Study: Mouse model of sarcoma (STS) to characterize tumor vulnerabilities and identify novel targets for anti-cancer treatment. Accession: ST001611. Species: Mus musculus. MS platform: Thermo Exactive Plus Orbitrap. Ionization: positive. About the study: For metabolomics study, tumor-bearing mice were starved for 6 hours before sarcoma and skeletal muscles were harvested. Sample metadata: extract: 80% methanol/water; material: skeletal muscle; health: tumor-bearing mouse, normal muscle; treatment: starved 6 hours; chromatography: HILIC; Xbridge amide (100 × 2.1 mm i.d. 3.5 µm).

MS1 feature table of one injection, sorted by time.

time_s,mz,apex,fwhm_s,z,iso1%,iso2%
250,729.591,2.5e5,32,1,43,-
250,429.241,1.1e5,25,1,29,-
250,371.168,8.2e4,20,-,-,-
250,116.070,8.0e4,25,-,-,-
250,413.266,6.2e4,8,1,30,-
250,473.251,5.4e4,16,-,-,-
250,351.100,4.5e4,20,-,-,-
250,251.125,4.4e4,21,-,-,-
250,896.628,3.7e4,26,-,-,-
250,870.616,3.6e4,24,-,-,-
250,339.141,3.0e4,20,-,-,-
250,817.592,2.7e4,33,-,-,-
250,437.303,2.4e4,14,-,-,-
250,244.954,2.3e4,8,-,-,-
250,391.305,2.2e4,15,-,-,-
252,272.259,9.1e4,9,-,-,-
252,254.248,7.0e4,11,-,-,-
252,312.196,5.5e4,8,-,-,-
252,228.123,2.8e4,16,-,-,-
252,231.145,2.6e4,24,-,-,-
252,186.185,2.3e4,32,-,-,-
252,205.118,2.1e4,37,-,-,-
253,191.085,2.4e4,13,-,-,-
254,136.048,1.6e5,21,-,-,-
254,219.174,8.3e4,217,1,18,-
254,718.537,6.5e4,33,1,43,-
254,264.232,4.8e4,5,-,-,-
254,764.558,4.3e4,40,1,51,-
254,278.186,3.7e4,7,-,-,-
254,184.170,3.6e4,12,-,-,-
254,152.022,2.5e4,20,-,-,-
254,213.054,2.5e4,29,-,-,-
254,317.050,2.2e4,14,-,-,-
254,255.251,2.2e4,7,-,-,-
256,332.243,1.5e5,16,1,28,-
256,258.109,4.6e4,22,-,-,-
256,560.406,3.0e4,21,-,-,-
257,114.079,3.8e4,11,-,-,-
257,796.579,3.3e4,39,-,-,-
257,114.055,2.7e4,16,-,-,-
257,731.598,2.7e4,29,-,-,-
258,114.073,3.8e4,24,-,-,-
258,633.395,2.7e4,7,-,-,-
258,776.231,2.5e4,27,-,-,-
258,92.509,2.5e4,30,-,-,-
260,130.086,1.8e5,16,-,-,-
260,282.191,3.7e4,8,-,-,-
261,242.284,6.5e4,5,-,-,-
261,504.348,4.6e4,9,2,74,-
261,360.196,4.0e4,5,-,-,-
261,336.902,3.2e4,8,-,-,-
262,794.568,2.1e5,36,1,49,-
262,153.041,1.6e5,19,1,17,-
262,745.558,1.5e5,30,1,31,-
262,89.841,1.4e5,13,-,-,-
262,366.152,7.1e4,19,1,16,-
262,806.467,4.7e4,9,-,-,-
262,822.602,4.6e4,28,1,41,-
262,356.280,3.7e4,5,-,-,-
262,506.354,2.4e4,5,-,-,-
262,84.172,2.4e4,9,-,-,-
262,236.149,2.4e4,51,-,-,-
264,166.072,4.3e5,15,1,6,-
264,806.601,2.8e5,27,-,-,-
264,807.633,1.2e5,31,-,-,-
264,806.670,7.6e4,33,1,53,-
264,429.254,3.8e4,7,-,-,-
264,89.839,3.2e4,11,-,-,-
265,111.055,2.6e5,68,-,-,-
265,115.050,5.6e4,20,-,-,-
265,807.492,5.3e4,37,-,-,-
265,355.173,3.7e4,12,-,-,-
266,466.322,2.3e5,7,1,31,-
266,159.051,1.0e5,15,-,-,-
266,408.172,6.9e4,7,-,-,-
266,116.046,4.5e4,13,-,-,-
266,206.154,4.0e4,9,-,-,-
266,460.276,2.2e4,5,-,-,-
266,220.133,2.1e4,20,-,-,-
268,744.555,2.9e5,31,-,-,-
268,306.291,2.6e5,5,1,19,-
268,807.603,1.3e5,30,-,-,-
268,89.841,1.3e5,11,-,-,-
268,844.524,8.3e4,28,1,51,-
268,141.999,6.1e4,35,-,-,-
268,304.300,4.8e4,8,-,-,-
268,84.946,2.2e4,15,-,-,-
269,828.551,2.0e5,34,1,50,-
269,89.728,1.8e5,33,-,-,-
269,201.641,6.4e4,37,-,-,-
269,337.243,5.5e4,5,-,-,-
269,381.326,4.9e4,5,1,24,-
269,571.379,4.7e4,5,-,-,-
269,170.093,4.7e4,30,-,-,-
269,487.270,4.6e4,7,-,-,-
269,717.589,4.3e4,30,1,50,-
269,201.892,3.3e4,35,-,-,-
269,312.131,2.9e4,16,-,-,-
269,83.060,2.6e4,26,-,-,-
269,181.033,2.3e4,12,-,-,-
